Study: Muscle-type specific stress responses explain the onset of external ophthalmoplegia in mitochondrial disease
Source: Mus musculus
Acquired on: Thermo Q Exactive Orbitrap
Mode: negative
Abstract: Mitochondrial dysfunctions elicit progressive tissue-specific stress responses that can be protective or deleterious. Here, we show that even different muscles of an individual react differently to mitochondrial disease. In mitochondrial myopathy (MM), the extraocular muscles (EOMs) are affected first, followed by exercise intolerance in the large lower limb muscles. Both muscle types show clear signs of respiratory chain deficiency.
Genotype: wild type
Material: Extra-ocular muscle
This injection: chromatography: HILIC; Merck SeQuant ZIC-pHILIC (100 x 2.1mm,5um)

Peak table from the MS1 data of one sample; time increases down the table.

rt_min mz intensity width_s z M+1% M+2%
12.68 100.002 9.3e5 35 - - -
12.68 268.924 8.8e5 34 - - -
12.68 612.799 5.5e5 8 - - -
12.68 305.069 5.4e5 8 - - -
12.68 325.904 4.2e5 19 - - -
12.68 335.900 2.5e5 18 - - -
12.70 356.904 1.9e6 32 - - -
12.70 440.861 1.2e6 27 - - -
12.70 484.850 1.1e6 23 - - -
12.70 250.940 7.5e5 41 - - -
12.70 336.895 5.5e5 16 - - -
12.70 462.868 5.0e5 37 - - -
12.72 144.975 5.5e6 21 - - -
12.72 60.991 3.5e6 13 - - -
12.72 145.984 1.4e6 41 - - -
12.74 60.998 1.9e6 8 - - -
12.74 190.944 4.5e5 22 - - -
12.76 101.025 3.3e5 66 - - -
12.80 334.896 5.2e6 33 - - -
12.80 546.824 3.8e5 26 - - -
12.84 60.988 1.9e6 11 - - -
12.84 189.943 7.7e5 33 - - -
12.84 96.989 3.8e5 47 - - -
12.84 115.077 3.3e5 53 - - -
12.84 246.930 1.7e5 7 - - -
12.86 62.013 2.9e5 12 - - -
12.86 60.021 2.8e5 26 - - -
12.86 74.025 2.6e5 11 - - -
12.87 166.954 3.1e5 5 - - -
12.93 129.017 3.2e5 39 - - -
12.97 59.985 3.7e5 7 - - -
12.99 103.015 2.1e5 8 - - -
13.01 60.988 1.7e6 6 - - -
13.03 370.873 3.0e5 7 - - -
13.05 350.870 2.7e5 22 - - -
13.11 61.006 3.0e6 6 - - -
13.11 138.941 1.1e6 9 - - -
13.11 166.961 2.6e5 9 - - -
13.11 372.878 2.5e5 12 - - -
13.13 310.878 7.6e5 20 - - -
13.13 416.842 3.5e5 8 - - -
13.13 59.985 3.2e5 21 - - -
13.13 74.025 1.7e5 8 - - -
13.15 129.092 3.0e5 12 - - -
13.17 88.988 2.7e5 14 - - -
13.19 266.913 2.8e5 24 - - -
13.21 178.934 5.5e5 30 - - -
13.23 154.062 3.6e5 40 - - -
13.25 288.896 8.1e5 19 - - -
13.25 158.935 8.0e5 11 - - -
13.27 96.961 3.3e6 9 - - -
13.27 118.942 1.7e6 12 - - -
13.27 173.009 8.3e5 8 - - -
13.27 129.019 3.1e5 17 - - -
13.27 240.890 2.4e5 19 - - -
13.29 116.960 3.3e6 9 - - -
13.29 244.906 1.4e6 30 - - -
13.29 174.908 5.1e5 11 - - -
13.29 224.906 4.3e5 12 - - -
13.29 179.056 3.7e5 17 - - -
13.29 240.880 3.5e5 9 - - -
13.31 134.916 7.3e5 12 - - -
13.33 204.913 4.4e6 31 - - -
13.33 166.054 2.3e5 32 - - -
13.37 160.949 4.0e6 8 - - -
13.37 95.986 3.1e6 11 - - -
13.39 326.852 4.5e5 17 - - -
13.39 206.911 4.1e5 28 - - -
13.43 174.918 4.2e5 26 - - -
13.43 60.010 3.0e5 9 - - -
13.43 75.009 3.0e5 37 - - -
13.45 182.931 4.6e6 54 - - -
13.45 304.870 8.7e5 24 - - -
13.45 213.078 3.3e5 27 - - -
13.45 256.864 3.1e5 25 - - -
13.47 85.030 4.2e5 21 - - -
13.47 230.530 2.9e5 11 - - -
13.49 95.986 5.6e6 7 - - -
13.49 200.942 1.3e6 31 - - -
13.50 91.040 6.5e5 20 - - -
13.50 404.826 3.6e5 18 - - -
13.50 60.021 3.0e5 154 - - -
13.52 138.942 3.8e6 31 - - -
13.52 184.929 5.5e5 14 - - -
13.54 222.885 1.0e6 40 - - -
13.56 61.006 5.0e6 5 - - -
13.56 140.940 4.1e5 33 - - -
13.56 156.952 3.0e5 41 - - -
13.58 115.077 4.4e5 24 - - -
13.60 260.880 9.4e5 30 - - -
13.60 161.958 5.5e5 45 - - -
13.62 102.056 2.9e5 38 - - -
13.64 320.844 2.0e6 38 - - -
13.64 276.854 1.4e6 32 - - -
13.64 282.888 7.0e5 35 - - -
13.64 382.844 3.8e5 28 - - -
13.66 60.998 1.9e6 11 - - -
13.66 342.826 5.5e5 26 - - -
13.66 272.838 3.6e5 35 - - -
13.68 322.842 4.5e5 33 - - -
13.68 59.985 2.4e5 21 - - -
13.68 198.901 2.3e5 8 - - -
13.70 60.998 1.7e6 6 - - -
13.70 133.014 3.1e5 11 - - -
13.70 422.798 2.7e5 14 - - -
13.72 61.005 4.4e6 6 - - -
13.72 420.800 8.4e5 23 - - -
13.72 358.800 6.9e5 34 - - -
13.72 190.892 4.6e5 25 - - -
13.72 498.774 3.9e5 21 - - -
13.72 196.926 3.7e5 49 - - -
13.72 458.756 3.6e5 20 - - -
13.72 520.755 3.4e5 23 - - -
13.72 360.798 2.0e5 7 - - -
13.76 162.948 1.1e6 42 - - -
13.76 254.863 2.5e5 18 - - -
13.76 237.124 2.1e5 6 - - -
13.78 474.729 3.4e5 12 - - -
13.78 238.898 3.3e5 44 - - -
13.78 376.772 2.8e5 12 - - -
13.80 398.818 1.1e6 25 - - -
13.80 294.826 3.8e5 18 - - -
13.80 199.171 1.6e5 9 - - -
13.82 336.818 2.9e6 34 - - -
13.82 292.828 1.0e6 27 - - -
13.82 254.872 9.2e5 32 - - -
13.82 119.002 6.9e5 49 - - -
13.82 438.772 5.3e5 22 - - -
13.82 400.816 3.4e5 31 - - -
13.82 262.904 3.3e5 18 - - -
13.82 538.726 2.6e5 8 - - -
13.84 338.816 1.0e6 26 - - -
13.84 374.773 6.1e5 21 - - -
13.84 172.917 4.6e5 50 - - -
13.84 278.852 4.0e5 21 - - -
13.84 240.857 2.4e5 18 - - -
13.84 256.870 2.3e5 20 - - -
13.86 118.958 1.4e6 51 - - -
13.86 177.931 8.5e5 33 - - -
13.86 156.914 6.6e5 41 - - -
13.88 536.729 2.8e5 27 - - -
13.90 298.862 2.2e6 35 - - -
13.90 436.774 9.8e5 29 - - -
13.90 183.965 5.8e5 49 - - -
13.90 242.895 5.0e5 22 - - -
13.90 360.862 3.3e5 13 - - -
13.94 60.998 2.0e6 11 - - -
13.94 198.901 2.8e5 16 - - -
13.94 238.865 2.4e5 23 - - -
13.96 154.915 3.5e6 42 - - -
13.96 97.984 7.1e5 55 - - -
13.96 134.926 6.0e5 47 - - -
13.96 300.860 4.4e5 35 - - -
13.96 74.968 3.8e5 42 - - -
13.96 422.798 2.6e5 9 - - -
13.97 72.970 3.7e6 51 - - -
13.97 216.916 1.3e6 39 - - -
13.97 74.994 2.2e5 7 - - -
13.99 238.859 2.4e6 39 - - -
13.99 260.905 1.4e6 38 - - -
14.03 61.012 3.2e5 13 - - -
14.05 141.974 9.1e5 48 - - -
14.05 115.077 3.5e5 12 - - -
14.05 122.968 2.8e5 13 - - -
14.05 213.078 2.2e5 11 - - -
14.07 60.996 2.6e6 6 - - -
14.07 96.990 2.3e5 11 - - -
14.09 75.009 2.6e5 18 - - -
14.11 61.006 3.7e6 9 - - -
14.11 166.054 3.4e5 13 - - -
14.11 133.014 2.0e5 7 - - -
14.13 184.929 2.5e5 11 - - -
14.15 139.972 2.8e5 8 - - -
14.21 60.998 1.7e6 15 - - -
14.23 112.052 1.1e6 33 - - -
14.25 56.996 1.0e6 40 - - -
14.31 91.040 7.0e5 228 - - -
14.33 102.056 3.0e5 17 - - -
14.35 139.976 5.5e6 6 - - -
14.37 85.030 2.3e5 52 - - -
14.39 91.649 1.8e5 10 - - -
14.41 115.040 3.2e5 144 - - -
14.41 156.940 3.0e5 15 - - -
14.41 213.078 2.7e5 31 - - -
14.45 60.988 2.0e6 7 - - -
14.45 60.998 1.8e6 6 - - -
14.55 101.025 2.3e5 7 - - -
14.57 139.976 4.1e6 19 - - -
14.59 60.989 1.9e6 10 - - -
14.59 60.981 1.5e6 7 - - -
14.59 85.030 3.0e5 41 - - -
14.71 94.981 9.1e5 141 - - -
14.71 237.124 2.4e5 19 - - -
14.75 60.942 6.0e5 20 - - -
14.75 61.044 5.3e5 10 - - -
14.75 102.056 2.2e5 19 - - -
14.89 227.202 3.7e5 23 - - -
14.89 101.025 2.7e5 37 - - -
14.89 91.649 2.1e5 10 - - -
14.93 60.010 5.7e5 6 - - -
14.93 87.045 2.1e5 31 - - -
14.93 131.083 1.9e5 7 - - -
14.95 117.020 2.2e5 14 - - -
14.97 62.013 3.0e5 10 - - -
15.00 116.929 2.2e5 10 - - -
15.03 60.988 2.4e6 6 - - -
15.04 78.959 2.3e5 24 - - -
15.06 60.981 5.4e6 6 - - -
15.06 60.998 1.3e6 7 - - -
15.08 94.993 2.0e5 10 - - -
15.12 88.041 8.3e5 28 - - -
15.14 60.980 3.4e6 8 - - -
15.14 60.009 8.7e5 7 - - -
15.16 172.917 3.0e5 21 - - -
15.18 116.929 2.5e5 14 - - -
15.20 91.648 1.7e5 15 - - -
15.24 84.009 1.2e6 93 - - -
15.26 179.056 2.4e5 13 - - -
15.26 227.202 2.1e5 17 - - -
15.32 94.981 8.2e5 59 - - -
15.32 133.014 2.6e5 25 - - -
15.34 60.980 2.2e6 5 - - -
15.34 60.997 1.5e6 12 - - -
15.36 102.056 3.5e5 19 - - -
15.36 213.078 3.0e5 15 - - -
15.38 60.981 5.6e6 8 - - -
15.38 59.985 3.4e5 8 - - -
15.38 75.009 3.1e5 100 - - -
15.40 85.030 2.9e5 73 - - -
15.46 112.938 2.8e5 9 - - -
15.50 60.997 2.0e6 7 - - -
15.50 74.025 2.3e5 7 - - -
15.54 94.993 2.8e5 31 - - -
15.54 116.929 2.0e5 14 - - -
15.56 117.020 2.0e5 21 - - -
15.58 172.917 2.6e5 30 - - -
15.62 60.021 2.4e5 14 - - -
15.64 237.124 3.5e5 11 - - -
15.68 61.006 4.7e6 7 - - -
15.68 134.961 2.8e5 43 - - -
15.70 61.005 4.9e6 4 - - -
15.70 116.960 1.2e6 23 - - -
15.72 60.988 2.1e6 11 - - -
15.72 60.998 1.9e6 15 - - -
15.74 60.988 1.9e6 10 - - -
15.74 101.025 2.5e5 36 - - -
15.86 227.201 2.1e5 11 - - -
15.87 98.967 2.8e5 10 - - -
15.89 116.929 2.1e5 10 - - -
15.95 74.994 5.3e5 23 - - -
15.97 74.025 2.6e5 32 - - -
15.99 102.056 2.6e5 56 - - -
16.01 60.021 2.7e5 54 - - -
16.03 60.988 3.0e6 6 - - -
16.11 237.124 3.8e5 45 - - -
16.17 60.981 4.4e6 6 - - -
16.19 61.005 4.7e6 10 - - -
16.19 60.990 2.7e6 6 - - -
16.19 60.989 1.9e6 21 - - -
16.19 145.098 1.7e6 15 - - -
16.21 115.077 3.7e5 184 - - -
16.21 213.078 3.5e5 37 - - -
16.31 134.961 3.0e5 7 - - -
16.33 172.917 1.9e5 18 - - -
16.39 61.044 4.1e5 10 - - -
16.41 61.006 2.3e6 5 - - -
16.41 61.010 3.9e5 39 - - -
16.43 91.649 2.1e5 30 - - -
16.43 179.056 2.1e5 11 - - -
16.45 284.267 3.3e5 13 - - -
16.49 60.997 2.0e6 17 - - -
16.53 227.202 2.4e5 52 - - -
16.61 191.020 6.1e5 55 - - -
16.67 61.006 3.2e6 8 - - -
16.67 60.942 6.2e5 48 - - -
16.69 60.998 1.9e6 11 - - -
16.77 284.267 3.0e5 15 - - -
16.81 117.020 2.0e5 12 - - -
16.83 131.083 3.3e5 21 - - -
16.87 173.104 3.0e6 19 1 10 -
16.89 60.968 2.3e5 15 - - -
16.91 229.062 2.1e5 9 - - -
16.99 74.025 2.3e5 7 - - -
17.03 85.030 3.3e5 28 - - -
17.04 227.202 3.4e5 20 - - -
17.04 62.013 2.5e5 17 - - -
17.06 152.927 1.9e5 26 - - -
17.12 102.056 2.9e5 19 - - -
17.14 284.267 2.7e5 36 - - -
17.16 91.649 2.4e5 32 - - -
17.18 60.989 2.0e6 8 - - -
17.26 256.236 3.6e5 47 - - -
17.28 60.998 1.6e6 10 - - -
17.28 60.988 1.5e6 11 - - -
17.28 101.025 1.9e5 20 - - -
17.34 60.942 5.6e5 29 - - -
17.34 156.943 2.8e5 24 - - -
17.34 62.013 2.7e5 10 - - -
17.38 148.962 2.7e5 8 - - -
17.44 227.202 3.3e5 11 - - -
17.46 75.009 2.3e5 11 - - -
17.48 171.139 1.9e5 11 - - -
17.60 60.981 4.4e6 5 - - -
17.60 100.986 2.7e5 81 - - -
17.72 102.056 2.6e5 32 - - -
17.76 148.962 2.0e5 13 - - -
17.78 213.078 2.9e5 17 - - -
17.84 284.267 1.8e5 6 - - -
17.86 60.988 2.4e6 11 - - -
17.86 103.015 1.5e5 7 - - -
17.88 61.006 1.9e6 7 - - -
17.88 59.997 2.6e5 38 - - -
17.90 152.927 2.1e5 19 - - -
17.92 87.045 1.7e5 6 - - -
17.94 237.124 2.8e5 12 - - -
17.94 74.025 1.9e5 14 - - -
18.00 62.013 2.6e5 13 - - -
18.02 85.030 2.4e5 37 - - -
18.06 60.981 5.6e6 7 - - -
18.06 114.056 1.8e5 10 - - -
18.10 60.998 2.2e6 11 - - -
18.10 103.015 1.8e5 7 - - -
18.12 86.025 1.8e5 8 - - -
18.18 116.960 2.4e5 10 - - -
18.20 59.997 2.8e5 31 - - -
18.22 115.040 4.0e5 58 - - -
18.22 74.025 2.2e5 14 - - -
18.24 75.009 3.4e5 23 - - -
18.28 59.985 2.2e5 10 - - -
18.32 61.005 5.1e6 5 - - -
18.32 87.045 1.9e5 13 - - -
18.36 86.025 2.6e5 13 - - -
18.38 117.020 2.2e5 14 - - -
18.40 91.040 6.9e5 161 - - -
18.40 116.960 1.9e5 10 - - -
18.42 156.012 5.2e5 35 - - -
18.51 60.998 1.5e6 12 - - -
18.51 100.986 2.2e5 10 - - -
18.53 129.092 3.3e5 44 - - -
18.55 102.056 2.8e5 7 - - -
18.55 74.025 2.0e5 7 - - -
18.57 256.236 3.0e5 61 - - -
18.57 59.985 2.5e5 35 - - -
18.67 237.124 3.8e5 42 - - -
18.67 117.020 2.0e5 13 - - -
18.73 213.078 2.9e5 17 - - -
18.73 102.056 2.7e5 12 - - -
18.73 118.051 1.4e5 8 - - -
18.75 120.972 2.3e5 45 - - -
18.83 61.006 3.1e6 6 - - -
18.83 116.072 3.4e5 27 - - -
18.83 100.986 2.0e5 11 - - -
18.83 74.025 1.6e5 14 - - -
18.87 60.998 2.4e6 5 - - -
18.87 60.021 2.7e5 160 - - -
18.93 116.960 2.1e5 12 - - -
18.95 112.052 1.1e6 369 - - -
18.97 156.943 2.1e5 21 - - -
19.07 74.025 2.3e5 32 - - -
19.11 227.201 2.0e5 19 - - -
19.13 60.988 1.7e6 5 - - -
19.13 60.987 8.4e5 10 - - -
19.13 179.056 1.7e5 17 - - -
19.17 101.025 3.1e5 15 - - -
19.17 148.962 3.0e5 91 - - -
19.19 120.972 1.9e5 24 - - -
19.21 60.988 2.5e6 14 - - -
19.21 60.998 1.8e6 5 - - -
19.21 59.985 2.9e5 7 - - -
19.25 60.990 1.5e6 18 - - -
19.29 61.006 5.1e6 6 - - -
19.33 171.139 2.0e5 18 - - -
19.41 129.092 2.5e5 12 - - -
19.41 91.649 1.5e5 51 - - -
19.45 61.006 5.1e6 7 - - -
19.47 213.078 3.4e5 13 - - -
19.55 156.943 1.9e5 15 - - -
19.57 60.981 5.5e6 8 - - -
19.57 60.998 1.9e6 5 - - -
19.59 100.986 2.3e5 5 - - -
19.63 121.041 4.1e5 8 - - -
19.65 94.993 7.1e5 37 - - -
19.65 102.056 2.0e5 21 - - -
19.77 129.092 2.6e5 17 - - -
19.77 256.236 2.4e5 48 - - -
19.87 213.079 2.5e5 8 - - -
19.87 59.997 2.1e5 11 - - -
19.89 152.927 2.1e5 8 - - -
19.96 60.968 2.4e5 38 - - -
20.08 116.960 2.9e5 12 - - -
20.10 74.025 2.8e5 87 - - -
20.16 87.045 2.0e5 12 - - -
20.20 91.649 1.3e5 12 - - -
20.24 60.990 3.3e6 5 - - -
20.24 256.236 2.4e5 23 - - -
20.24 114.056 2.2e5 12 - - -
20.26 60.981 5.3e6 10 - - -
20.26 148.962 2.0e5 11 - - -
20.26 152.927 1.9e5 18 - - -
20.26 117.020 1.7e5 11 - - -
